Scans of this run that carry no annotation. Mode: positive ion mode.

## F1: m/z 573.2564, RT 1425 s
121.023; 7
181.096; 20
228.092; 7
228.135; 7
247.057; 13
270.282; 6
271.117; 51
273.121; 17
313.087; 8
325.132; 6
343.134; 262
343.242; 7
343.318; 5
343.951; 5
344.142; 74
344.278; 10
344.964; 7
345.688; 7
429.221; 8
457.199; 14
486.213; 23
501.235; 144
501.902; 6
502.234; 43
503.224; 18
573.255; 999

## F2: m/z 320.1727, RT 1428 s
100.050; 916
101.051; 200
121.103; 257
125.056; 390
125.096; 131
125.135; 77
129.948; 79
129.969; 90
132.875; 59
154.069; 58
156.890; 202
157.098; 999
163.086; 50
180.095; 87
184.901; 230
190.875; 51
194.083; 159
203.202; 69
220.921; 69
273.290; 197
275.161; 216
287.982; 50
308.161; 68

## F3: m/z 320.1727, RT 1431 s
100.047; 999
100.097; 37
100.136; 119
109.067; 127
111.961; 67
112.899; 197
116.977; 433
125.055; 67
129.067; 261
131.995; 64
133.067; 180
159.065; 297
162.835; 202
171.139; 185
186.089; 201
198.943; 225
202.910; 348
242.901; 34
252.295; 47
303.072; 35
308.302; 47

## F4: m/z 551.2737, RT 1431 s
100.045; 999
100.100; 82
102.140; 92
140.072; 214
140.130; 36
158.903; 37
159.082; 43
162.011; 43
173.150; 35
188.912; 141
209.110; 42
229.156; 106
244.106; 260
282.773; 60
295.747; 91
322.925; 105
338.045; 36
344.941; 71
348.406; 35
349.197; 400
358.720; 37
393.202; 238
418.986; 63
423.206; 106
473.201; 127
473.552; 106
479.285; 91
529.880; 36

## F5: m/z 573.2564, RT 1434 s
123.037; 20
229.159; 15
253.106; 15
271.123; 45
272.119; 16
289.125; 14
325.127; 20
326.129; 17
327.144; 12
343.137; 429
343.661; 7
344.143; 90
345.137; 10
350.009; 11
379.112; 8
411.104; 26
424.914; 7
431.197; 10
501.235; 108
502.240; 33
502.410; 8
503.274; 8
503.862; 11
504.243; 18
517.236; 19
529.226; 8
567.944; 9
573.255; 999

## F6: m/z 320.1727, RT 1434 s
100.046; 999
100.939; 246
103.863; 51
108.086; 366
112.009; 51
125.061; 133
129.012; 455
129.068; 72
130.004; 289
132.903; 466
141.970; 54
144.916; 655
145.100; 123
190.135; 53
194.096; 289
202.906; 617
204.911; 51
232.915; 72
250.743; 53
282.148; 218
299.877; 72
313.226; 73

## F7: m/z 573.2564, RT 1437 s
113.063; 14
117.071; 16
140.060; 15
253.104; 22
253.145; 9
266.852; 12
271.110; 44
272.029; 5
301.154; 5
325.134; 5
327.137; 6
343.137; 364
343.294; 8
344.145; 65
345.140; 39
345.917; 8
404.090; 7
501.233; 121
502.230; 86
502.354; 7
557.295; 6
568.026; 5
569.942; 7
573.256; 999

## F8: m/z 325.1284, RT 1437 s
123.085; 256
138.968; 804
141.027; 620
152.906; 253
160.962; 879
169.210; 115
175.143; 369
188.908; 362
192.883; 117
201.858; 115
202.910; 420
209.058; 412
212.154; 999
222.874; 690
222.951; 276
249.855; 138
321.158; 115

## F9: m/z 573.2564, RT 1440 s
117.064; 6
124.997; 9
194.092; 5
253.098; 20
255.121; 8
269.104; 6
271.113; 22
325.123; 37
325.348; 13
343.135; 257
343.869; 7
344.140; 61
345.142; 14
345.745; 6
369.154; 28
369.235; 6
382.195; 6
413.174; 9
485.201; 20
486.208; 7
487.915; 8
501.235; 136
502.231; 82
505.209; 5
505.322; 6
573.255; 999

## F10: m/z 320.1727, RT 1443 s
100.046; 999
112.920; 75
116.086; 162
118.923; 154
122.058; 51
125.946; 551
130.979; 148
133.101; 317
149.908; 127
149.973; 64
159.120; 67
160.970; 167
175.104; 387
186.912; 81
198.936; 136
200.909; 369
202.906; 96
203.085; 74
208.840; 46
229.886; 103
230.085; 52
240.960; 59
246.141; 315
249.006; 46
289.101; 66

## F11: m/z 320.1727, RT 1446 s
100.049; 999
100.105; 61
102.996; 44
110.896; 203
125.025; 338
125.073; 45
140.913; 113
142.948; 246
149.017; 175
166.876; 156
180.010; 209
201.097; 304
201.168; 78
202.889; 371
298.006; 62

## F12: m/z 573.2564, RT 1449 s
225.111; 8
227.082; 8
254.100; 5
254.743; 7
268.152; 6
271.110; 43
272.119; 11
319.026; 5
343.141; 284
343.256; 6
343.840; 5
344.140; 89
344.234; 5
344.370; 8
345.129; 20
387.161; 14
457.234; 8
470.738; 5
476.210; 5
485.193; 44
501.238; 149
502.240; 72
503.250; 6
519.229; 13
557.218; 11
573.255; 999

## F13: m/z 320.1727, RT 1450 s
100.046; 999
100.929; 182
101.060; 366
105.016; 109
105.104; 58
111.144; 38
113.941; 126
125.059; 80
127.985; 43
128.037; 376
128.939; 177
136.941; 60
144.921; 100
144.963; 85
145.010; 87
147.041; 113
172.902; 151
172.929; 79
182.002; 66
202.900; 256
217.057; 37
227.109; 88
234.885; 50
236.089; 170
246.880; 180
258.317; 53
278.856; 36
280.148; 36

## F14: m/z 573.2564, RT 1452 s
137.048; 20
253.096; 24
254.104; 6
271.113; 56
325.140; 16
330.038; 7
336.832; 12
343.138; 360
343.294; 6
343.350; 8
343.891; 7
344.135; 35
345.172; 6
388.779; 8
414.190; 10
427.814; 21
458.175; 13
485.187; 14
501.235; 122
501.484; 7
501.601; 7
502.236; 67
503.242; 15
518.247; 10
536.776; 7
573.255; 999

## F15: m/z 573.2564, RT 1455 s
101.050; 9
131.066; 36
137.055; 19
189.064; 21
243.172; 14
245.053; 9
271.117; 59
272.115; 12
298.098; 11
312.773; 23
325.126; 47
326.090; 10
330.205; 12
339.131; 12
343.140; 428
343.730; 8
344.146; 82
345.141; 13
413.189; 25
429.211; 13
485.194; 10
486.202; 17
501.231; 205
502.239; 66
503.133; 9
503.234; 22
504.407; 9
573.254; 999

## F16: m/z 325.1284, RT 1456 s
104.969; 51
105.071; 303
107.083; 237
112.975; 222
124.058; 53
124.125; 92
129.027; 999
129.076; 113
129.165; 74
149.057; 175
154.988; 205
155.042; 73
155.982; 55
161.892; 194
165.898; 72
172.088; 215
178.895; 400
184.903; 97
186.918; 62
191.891; 102
193.225; 52
206.946; 248
209.099; 326
211.117; 404
243.302; 61
251.149; 393
290.160; 135
298.163; 72

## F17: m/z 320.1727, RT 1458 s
100.045; 999
110.885; 35
130.871; 175
153.809; 35
157.858; 35
178.157; 35
181.913; 36
184.894; 317
200.814; 32
200.933; 163
202.906; 103
220.915; 92
221.032; 41
248.119; 130
273.292; 36
297.356; 31

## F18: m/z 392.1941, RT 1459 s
100.044; 999
101.042; 64
101.092; 136
111.934; 269
144.949; 73
146.117; 259
153.945; 271
158.895; 310
161.038; 72
170.100; 266
183.830; 76
184.213; 52
185.953; 149
186.216; 52
197.894; 249
216.897; 279
219.165; 67
220.918; 275
246.147; 105
253.849; 193
258.940; 62
280.215; 186
348.695; 64
376.292; 66

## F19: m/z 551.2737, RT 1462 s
100.048; 999
121.061; 85
137.089; 198
147.907; 37
151.077; 158
165.152; 117
197.114; 36
199.103; 201
237.886; 37
246.096; 36
248.900; 301
267.233; 62
292.127; 188
315.833; 110
376.966; 38
385.368; 30
391.846; 37
484.889; 30
493.298; 31
493.518; 37
529.610; 33

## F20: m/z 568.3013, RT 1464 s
100.048; 999
100.140; 17
100.919; 13
101.048; 123
110.066; 12
129.104; 109
140.071; 29
140.116; 27
143.073; 44
143.111; 18
145.090; 43
157.111; 18
160.082; 16
171.061; 15
173.083; 18
200.078; 12
242.125; 40
251.118; 13
269.140; 22
288.119; 22
343.141; 13
345.917; 14
368.763; 16
448.223; 13
501.717; 16
510.161; 13
523.288; 22
534.266; 15

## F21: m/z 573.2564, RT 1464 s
100.047; 21
100.076; 7
114.100; 17
122.027; 12
123.044; 39
154.055; 7
184.078; 8
210.084; 14
253.110; 14
271.092; 8
288.881; 21
289.114; 15
325.115; 16
343.139; 265
343.254; 9
344.134; 67
345.070; 8
369.155; 16
377.107; 11
413.167; 19
429.204; 15
485.196; 33
486.206; 15
487.183; 12
501.240; 119
502.234; 29
537.180; 7
573.256; 999

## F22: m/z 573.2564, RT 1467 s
100.085; 6
101.049; 7
127.091; 9
152.083; 18
153.071; 6
200.009; 9
241.193; 7
253.117; 16
269.106; 9
271.112; 35
279.015; 15
289.129; 12
325.125; 15
326.156; 25
343.140; 324
343.241; 7
344.141; 54
345.132; 29
429.219; 16
430.236; 5
457.216; 23
485.216; 18
501.232; 120
502.236; 55
516.203; 12
530.199; 5
550.218; 6
573.255; 999

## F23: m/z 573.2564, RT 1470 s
101.049; 5
197.085; 18
205.132; 13
222.960; 8
227.101; 11
253.095; 23
254.115; 16
267.081; 13
269.099; 11
271.122; 39
309.052; 6
337.983; 6
343.138; 281
343.345; 13
344.141; 103
345.136; 20
388.202; 8
413.181; 18
415.194; 8
429.210; 14
457.198; 7
485.185; 14
487.204; 8
501.232; 154
502.238; 41
503.227; 15
568.246; 5
573.254; 999

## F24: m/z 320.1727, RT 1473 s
100.047; 999
100.117; 68
101.060; 30
102.941; 69
106.087; 22
113.847; 36
119.024; 23
131.848; 39
132.078; 102
143.029; 23
146.917; 36
155.901; 22
162.004; 86
165.957; 25
168.010; 88
169.003; 99
182.907; 141
198.936; 46
202.911; 150
247.220; 25
258.825; 290

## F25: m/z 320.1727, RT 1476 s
100.048; 850
112.055; 170
113.940; 155
125.061; 532
128.012; 166
139.076; 222
139.118; 64
159.972; 62
171.081; 84
175.102; 142
182.174; 52
182.994; 54
190.918; 149
195.119; 999
202.913; 675
203.767; 186
220.916; 444
220.980; 102
221.027; 88
236.274; 54
241.778; 61
270.159; 72
283.944; 52

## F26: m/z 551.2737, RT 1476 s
100.047; 999
101.059; 88
134.096; 231
136.061; 270
184.066; 279
194.189; 56
230.941; 132
248.787; 153
251.110; 50
282.199; 201
284.856; 194
304.860; 82
327.041; 42
337.688; 50
351.076; 254
357.686; 105
360.705; 41
365.751; 67
378.026; 44
380.808; 48
384.148; 105
393.867; 42
397.841; 50
406.796; 49
439.083; 48
493.257; 48
496.543; 127
506.968; 48

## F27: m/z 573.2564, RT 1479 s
123.047; 11
159.071; 10
253.101; 41
271.112; 85
272.116; 10
289.123; 41
325.140; 10
326.125; 18
343.141; 328
343.318; 7
344.144; 61
344.186; 44
372.871; 5
397.035; 12
413.179; 16
476.232; 8
479.150; 11
485.224; 11
501.232; 213
501.524; 5
502.246; 67
502.393; 7
503.224; 7
568.191; 6
568.647; 6
570.299; 6
570.703; 8
573.253; 999

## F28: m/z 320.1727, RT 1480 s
100.048; 999
109.925; 105
112.002; 230
121.103; 335
125.061; 158
134.154; 131
142.952; 97
143.027; 210
144.908; 102
162.985; 323
169.078; 39
169.929; 486
171.055; 95
176.088; 113
198.935; 414
202.911; 288
209.260; 39
215.867; 89
220.923; 159
233.956; 39
243.928; 39
248.906; 39
280.713; 47

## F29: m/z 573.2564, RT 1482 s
123.081; 13
138.027; 9
172.066; 12
184.076; 22
269.051; 8
271.126; 13
277.141; 16
289.132; 16
292.795; 15
325.127; 29
326.141; 13
343.137; 264
343.817; 10
344.141; 57
345.139; 28
386.738; 11
396.786; 9
413.201; 8
471.164; 12
485.200; 33
486.161; 20
501.235; 106
502.242; 78
503.214; 9
508.240; 22
518.250; 24
530.241; 9
573.257; 999

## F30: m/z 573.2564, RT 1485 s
100.048; 19
204.133; 8
253.107; 11
254.113; 15
256.109; 13
271.119; 18
325.127; 26
333.137; 6
343.137; 290
344.137; 25
345.135; 16
347.431; 14
350.089; 10
396.868; 17
413.179; 12
429.204; 19
437.813; 27
458.187; 13
458.265; 9
468.729; 6
476.241; 7
485.202; 17
501.234; 210
502.243; 49
503.233; 18
529.222; 9
568.784; 8
573.254; 999

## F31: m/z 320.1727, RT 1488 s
100.048; 999
100.083; 165
105.868; 63
111.965; 284
111.996; 94
116.902; 134
124.047; 53
124.940; 341
149.126; 105
160.074; 63
162.074; 185
162.850; 63
166.194; 55
166.864; 114
205.822; 62
211.079; 54
229.017; 62
234.227; 62
251.888; 55
253.889; 83
268.137; 63
292.958; 62
310.911; 62

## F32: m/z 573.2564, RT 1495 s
101.961; 30
114.086; 7
123.040; 9
151.110; 13
181.115; 7
182.996; 6
183.097; 6
239.086; 16
253.099; 6
255.108; 17
271.117; 59
272.115; 16
274.292; 7
325.130; 18
335.189; 6
343.137; 396
343.257; 7
343.360; 6
343.766; 6
344.140; 92
345.144; 8
413.195; 7
441.729; 9
457.200; 19
485.191; 9
501.233; 182
502.229; 58
573.256; 999

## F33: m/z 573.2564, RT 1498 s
108.018; 22
118.082; 7
205.058; 9
241.109; 8
253.112; 10
271.122; 37
298.115; 20
321.037; 16
325.138; 17
327.131; 16
343.143; 235
343.668; 9
344.138; 40
345.135; 11
368.763; 8
389.137; 18
429.213; 34
432.789; 7
475.234; 14
481.124; 9
485.201; 21
501.234; 205
501.497; 7
502.229; 40
503.236; 22
505.424; 7
530.238; 10
573.255; 999

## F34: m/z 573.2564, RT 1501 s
151.069; 10
154.070; 14
207.109; 12
207.159; 5
225.098; 8
250.093; 10
255.077; 11
271.112; 74
315.128; 5
325.126; 9
343.136; 313
344.150; 77
398.158; 15
403.182; 5
413.180; 29
429.217; 30
430.218; 10
485.195; 16
501.233; 82
501.722; 6
502.225; 13
502.363; 6
503.238; 20
570.279; 7
570.375; 6
573.257; 999

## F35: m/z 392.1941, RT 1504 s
100.047; 999
128.940; 36
136.084; 43
137.078; 75
140.912; 134
147.120; 121
147.151; 43
170.885; 410
185.209; 42
188.068; 246
190.213; 56
195.000; 120
196.998; 92
197.054; 324
197.110; 94
208.157; 296
209.136; 61
230.945; 176
232.872; 281
240.818; 43
240.862; 42
280.831; 79
314.230; 36
326.817; 37

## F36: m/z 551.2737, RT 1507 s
100.048; 999
100.115; 50
122.945; 27
140.065; 137
140.954; 117
187.094; 273
187.200; 27
192.963; 107
193.026; 27
193.072; 408
196.832; 27
204.105; 69
214.955; 32
225.076; 123
267.774; 33
269.114; 28
287.070; 27
371.771; 176
417.079; 27
442.882; 27
493.209; 87
506.034; 30
517.813; 27
537.312; 27
538.770; 32
541.087; 27

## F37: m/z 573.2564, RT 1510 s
141.056; 11
185.094; 8
186.913; 7
196.088; 6
243.039; 13
253.105; 27
254.084; 18
257.083; 9
271.114; 24
289.121; 18
290.119; 6
325.123; 20
326.119; 10
343.141; 207
343.686; 8
344.144; 47
344.386; 7
344.977; 6
361.767; 14
457.203; 18
485.205; 8
501.229; 66
501.820; 7
502.238; 30
502.730; 6
503.232; 8
517.226; 17
573.256; 999

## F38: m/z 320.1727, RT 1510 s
100.050; 678
101.958; 134
125.063; 74
134.891; 110
147.090; 266
157.926; 344
165.057; 241
185.070; 219
189.095; 77
202.908; 999
204.256; 60
204.914; 97
205.198; 143

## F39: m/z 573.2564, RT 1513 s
102.052; 13
136.052; 15
181.041; 14
253.107; 28
271.126; 25
272.118; 17
273.114; 30
325.119; 49
325.816; 9
343.139; 289
344.138; 44
345.150; 8
405.462; 7
413.177; 22
429.172; 16
440.257; 16
445.191; 8
457.762; 6
458.201; 9
468.905; 9
475.205; 6
487.199; 10
489.884; 6
501.242; 116
501.606; 7
502.233; 27
554.814; 8
573.252; 999

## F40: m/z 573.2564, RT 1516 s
111.043; 8
166.990; 8
181.046; 14
209.080; 11
271.117; 56
272.110; 10
291.131; 8
325.135; 15
343.139; 224
343.223; 11
343.363; 11
344.141; 46
345.144; 21
357.113; 9
431.173; 9
431.227; 9
457.200; 17
485.200; 36
497.498; 7
501.228; 104
502.229; 46
502.780; 6
502.967; 9
503.241; 11
505.858; 11
517.214; 17
558.861; 10
573.253; 999

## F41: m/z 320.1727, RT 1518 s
100.047; 999
101.059; 61
103.118; 37
104.059; 58
113.965; 46
125.060; 199
147.061; 152
154.981; 75
164.092; 169
167.078; 131
175.891; 394
189.141; 38
194.860; 31
200.047; 31
202.911; 226
212.845; 37
219.774; 38
233.125; 172
250.961; 31
255.085; 32
259.779; 37
312.781; 37

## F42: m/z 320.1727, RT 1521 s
100.048; 999
111.045; 102
130.985; 320
132.911; 179
145.095; 300
174.868; 189
174.919; 67
188.926; 170
199.108; 71
202.904; 229
204.919; 38
215.870; 38
275.910; 164
313.774; 53

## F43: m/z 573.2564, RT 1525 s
100.042; 14
184.083; 16
207.061; 7
227.087; 15
237.159; 10
239.085; 7
248.149; 19
251.215; 10
253.099; 30
271.124; 35
289.129; 17
343.140; 389
343.272; 9
344.137; 57
345.168; 12
346.182; 12
429.220; 15
430.217; 9
457.196; 15
462.689; 10
485.193; 18
485.523; 10
501.235; 90
502.226; 56
502.327; 9
503.229; 14
571.173; 11
573.256; 999

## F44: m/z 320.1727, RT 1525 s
100.048; 999
109.027; 297
109.053; 159
109.105; 178
125.072; 364
138.944; 57
171.920; 233
180.901; 77
184.912; 332
198.933; 298
200.158; 135
202.920; 84
257.964; 55
288.138; 64
308.895; 54

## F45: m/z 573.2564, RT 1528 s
105.071; 12
117.059; 5
138.068; 18
179.071; 6
253.112; 10
271.115; 35
272.117; 5
289.113; 15
296.924; 10
325.121; 9
326.143; 7
343.138; 277
343.252; 8
343.751; 6
344.138; 43
345.146; 5
349.059; 7
365.170; 8
373.187; 11
429.209; 42
485.201; 6
493.143; 7
501.234; 156
502.229; 35
502.450; 6
503.244; 9
517.232; 6
573.256; 999

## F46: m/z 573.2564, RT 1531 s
132.040; 8
135.036; 7
136.063; 14
194.080; 9
197.028; 8
253.102; 9
261.094; 7
271.115; 20
272.121; 8
289.117; 11
325.125; 23
343.140; 312
343.289; 6
343.364; 7
344.140; 52
370.150; 20
414.176; 6
433.794; 20
457.203; 11
485.189; 35
501.239; 62
502.133; 6
502.227; 47
502.298; 6
503.227; 6
503.651; 6
524.328; 8
573.256; 999

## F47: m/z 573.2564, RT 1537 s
123.075; 23
197.078; 35
253.104; 51
271.119; 60
326.120; 10
343.136; 295
343.695; 13
344.150; 86
345.069; 10
345.141; 29
345.389; 10
351.054; 12
409.128; 8
413.181; 10
457.198; 26
461.859; 8
485.200; 11
486.202; 11
487.224; 9
501.234; 180
501.582; 12
501.703; 7
501.824; 10
502.236; 76
520.999; 10
529.213; 10
570.508; 9
573.254; 999

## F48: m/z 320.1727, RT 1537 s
100.049; 999
100.945; 60
100.971; 32
109.985; 394
122.070; 236
122.107; 40
125.060; 149
128.006; 96
147.000; 223
155.086; 32
156.098; 58
177.935; 32
202.912; 128
207.056; 115
223.798; 32
254.734; 36
260.257; 32
294.705; 32

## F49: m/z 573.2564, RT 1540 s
123.043; 13
138.029; 26
140.070; 8
251.130; 10
259.146; 10
261.137; 7
271.116; 52
271.796; 9
272.115; 24
325.137; 63
343.139; 308
344.139; 83
346.155; 8
349.064; 15
361.818; 27
369.143; 14
377.219; 19
385.215; 29
437.155; 8
441.024; 8
446.443; 7
486.215; 10
501.234; 88
502.237; 51
502.600; 9
503.235; 37
504.007; 12
573.256; 999

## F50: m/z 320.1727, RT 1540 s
100.050; 999
101.011; 64
103.945; 155
108.961; 230
108.982; 176
123.084; 508
125.063; 538
126.159; 52
128.914; 188
128.947; 105
156.974; 72
161.062; 293
165.066; 175
165.098; 213
172.074; 52
173.042; 75
173.126; 167
176.168; 82
182.802; 62
182.927; 62
190.025; 322
192.863; 236
202.914; 647
226.753; 62
262.183; 72
263.152; 218
270.084; 62

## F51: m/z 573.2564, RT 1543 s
140.066; 14
143.063; 6
164.090; 11
197.077; 18
243.113; 11
253.103; 35
254.111; 17
271.118; 88
289.129; 23
301.149; 27
325.133; 38
325.195; 8
326.120; 21
343.140; 272
344.137; 67
344.189; 9
345.125; 10
392.726; 13
413.158; 15
414.164; 12
442.224; 25
474.230; 6
485.201; 28
486.194; 14
487.717; 9
501.234; 140
502.229; 80
573.258; 999

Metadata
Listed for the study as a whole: mouse, rat, dog, Homo sapiens
Mass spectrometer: 6530 QTOF
Sample: time: 4 hours; material: liver microsomes
Project: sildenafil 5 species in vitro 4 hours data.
